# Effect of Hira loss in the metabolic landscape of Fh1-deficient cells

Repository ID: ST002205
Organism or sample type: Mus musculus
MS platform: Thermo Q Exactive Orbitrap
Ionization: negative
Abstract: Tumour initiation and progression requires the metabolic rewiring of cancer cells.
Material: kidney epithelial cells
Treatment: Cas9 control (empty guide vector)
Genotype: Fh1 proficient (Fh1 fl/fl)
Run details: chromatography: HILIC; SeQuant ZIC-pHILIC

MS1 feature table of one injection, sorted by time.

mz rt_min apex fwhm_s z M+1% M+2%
87.045 0.11 9.5e5 12 - - -
138.020 0.33 8.0e5 15 - - -
93.035 0.39 1.0e6 5 - - -
219.187 0.43 9.6e4 27 - - -
166.062 0.43 9.1e4 42 - - -
139.007 0.49 9.2e5 27 - - -
116.929 0.53 8.1e5 58 - - -
232.925 0.55 2.3e5 55 - - -
167.054 0.55 8.4e4 13 - - -
106.041 0.59 8.8e4 6 - - -
139.007 0.63 9.6e5 7 - - -
154.948 0.63 2.9e5 55 - - -
93.035 0.64 1.1e6 21 - - -
87.045 0.66 9.8e5 26 - - -
93.035 0.82 1.1e6 24 - - -
87.045 0.82 9.7e5 40 - - -
89.024 0.82 5.4e5 41 - - -
174.955 0.82 1.3e5 53 - - -
103.999 0.84 6.8e5 8 - - -
118.051 0.84 2.3e5 58 - - -
173.958 0.84 1.9e5 57 - - -
529.131 0.88 8.8e4 12 1 36 -
105.936 0.96 2.1e5 57 - - -
107.934 0.96 9.5e4 54 - - -
189.041 1.00 9.6e4 67 - - -
317.083 1.00 9.4e4 11 - - -
343.064 1.02 3.2e5 53 1 15 -
409.109 1.04 3.2e5 12 1 33 -
289.088 1.04 2.4e5 9 1 22 -
472.105 1.04 1.9e5 13 1 31 -
167.852 1.04 9.7e4 51 - - -
254.883 1.08 1.3e5 59 - - -
103.999 1.12 6.5e5 20 - - -
333.078 1.12 4.2e5 7 1 25 -
80.917 1.14 1.8e5 64 - - -
78.919 1.14 1.5e5 68 - - -
169.850 1.15 1.1e5 55 - - -
252.885 1.17 1.3e5 54 - - -
797.536 1.23 8.8e5 9 1 50 -
821.534 1.23 8.0e5 8 1 39 -
